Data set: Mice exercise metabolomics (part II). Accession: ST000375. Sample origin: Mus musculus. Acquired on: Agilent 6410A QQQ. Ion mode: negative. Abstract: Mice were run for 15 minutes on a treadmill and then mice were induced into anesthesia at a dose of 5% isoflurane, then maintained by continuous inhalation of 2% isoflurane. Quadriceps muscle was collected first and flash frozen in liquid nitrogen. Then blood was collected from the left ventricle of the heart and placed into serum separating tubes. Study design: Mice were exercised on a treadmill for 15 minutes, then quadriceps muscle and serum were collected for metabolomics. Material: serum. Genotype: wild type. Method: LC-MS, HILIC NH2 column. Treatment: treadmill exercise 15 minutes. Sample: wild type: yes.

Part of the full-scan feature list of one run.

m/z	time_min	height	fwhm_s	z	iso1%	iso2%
280.991	29.74	1.1e3	8	-	-	-
325.020	29.75	1.6e3	7	-	-	-
143.110	29.75	1.5e3	6	-	-	-
199.172	29.75	1.0e3	6	-	-	-
249.040	29.77	4.0e3	6	-	-	-
119.033	29.77	3.0e3	188	-	-	-
134.897	29.77	1.4e3	6	-	-	-
171.146	29.82	1.5e3	6	-	-	-
177.050	29.82	1.1e3	5	-	-	-
129.099	29.82	8.5e2	4	-	-	-
272.890	29.84	1.7e3	6	-	-	-
233.931	29.84	1.6e3	4	-	-	-
143.115	29.84	1.4e3	6	-	-	-
209.076	29.84	1.0e3	4	-	-	-
310.908	29.84	9.4e2	11	-	-	-
256.241	29.85	1.4e3	4	-	-	-
330.982	29.85	9.4e2	10	-	-	-
327.021	29.85	9.4e2	48	-	-	-
806.991	29.85	9.3e2	152	-	-	-
283.271	29.87	2.9e3	5	-	-	-
271.164	29.87	8.6e2	27	-	-	-
173.962	29.89	9.8e2	8	-	-	-
250.983	29.89	9.0e2	31	-	-	-
326.030	29.89	8.8e2	16	-	-	-
261.062	29.94	2.7e3	9	-	-	-
196.908	29.94	1.0e3	53	-	-	-
272.887	29.95	1.6e3	117	-	-	-
329.097	29.97	9.0e2	29	-	-	-
157.128	29.99	2.6e3	9	-	-	-
208.075	29.99	2.2e3	103	-	-	-
330.920	29.99	1.2e3	12	-	-	-
121.034	29.99	9.2e2	24	-	-	-
136.940	30.04	1.8e3	54	-	-	-
274.054	30.04	1.0e3	13	-	-	-
249.038	30.07	4.0e3	6	-	-	-
285.104	30.07	3.2e3	53	-	-	-
287.914	30.07	1.1e3	10	-	-	-
235.183	30.09	1.1e3	13	-	-	-
199.808	30.09	9.6e2	42	-	-	-
274.057	30.14	1.4e3	8	-	-	-
199.174	30.14	1.2e3	25	-	-	-
162.840	30.15	8.7e2	4	-	-	-
143.111	30.19	1.5e3	56	-	-	-
214.919	30.19	9.6e2	93	-	-	-
330.978	30.19	9.4e2	6	-	-	-
176.049	30.20	2.2e3	9	-	-	-
234.926	30.20	1.8e3	23	-	-	-
197.812	30.20	1.7e3	153	-	-	-
292.895	30.20	1.3e3	27	-	-	-
248.047	30.24	1.9e3	28	-	-	-
177.043	30.25	1.4e3	21	-	-	-
171.141	30.27	1.8e3	33	-	-	-
336.902	30.30	1.4e3	39	-	-	-
724.485	30.34	1.1e3	9	-	-	-
177.046	30.39	1.3e3	27	-	-	-
173.960	30.39	1.1e3	108	-	-	-
248.045	30.40	1.3e3	5	-	-	-
199.174	30.42	1.0e3	22	-	-	-
330.923	30.45	1.6e3	62	-	-	-
211.068	30.49	9.0e2	24	-	-	-
958.972	30.52	1.6e3	175	-	-	-
171.141	30.52	1.4e3	24	-	-	-
235.185	30.54	1.2e3	32	-	-	-
292.897	30.54	9.9e2	24	-	-	-
241.219	30.54	9.1e2	24	-	-	-
738.502	30.55	8.4e2	39	-	-	-
312.911	30.57	1.8e3	105	-	-	-
271.090	30.57	8.8e2	13	-	-	-
232.998	30.59	1.1e3	6	-	-	-
233.928	30.62	1.9e3	51	-	-	-
265.152	30.62	1.2e3	18	-	-	-
194.913	30.64	2.2e3	10	-	-	-
330.980	30.64	8.7e2	15	-	-	-
227.204	30.65	1.6e3	54	-	-	-
263.057	30.69	1.7e3	14	-	-	-
330.975	30.69	9.1e2	13	-	-	-
136.940	30.70	1.5e3	42	-	-	-
329.097	30.75	8.7e2	53	-	-	-
257.931	30.80	8.9e2	32	-	-	-
59.017	30.82	1.4e3	197	-	-	-
209.070	30.82	1.3e3	22	-	-	-
248.048	30.84	1.8e3	38	-	-	-
345.092	30.84	9.8e2	41	-	-	-
230.989	30.84	8.8e2	29	-	-	-
336.901	30.87	1.6e3	153	-	-	-
314.909	30.87	8.6e2	25	-	-	-
330.979	30.89	9.0e2	15	-	-	-
285.104	30.92	3.4e3	29	-	-	-
325.023	30.94	1.7e3	45	-	-	-
195.036	30.94	8.6e2	45	-	-	-
233.930	30.95	1.8e3	13	-	-	-
177.045	30.95	1.2e3	20	-	-	-
160.844	30.95	9.0e2	30	-	-	-
130.996	30.99	8.8e2	31	-	-	-
214.917	30.99	8.3e2	21	-	-	-
195.815	31.00	1.6e3	167	-	-	-
292.897	31.02	8.9e2	23	-	-	-
417.073	31.04	1.4e3	10	-	-	-
199.806	31.04	8.5e2	5	-	-	-
209.938	31.07	1.5e3	87	-	-	-
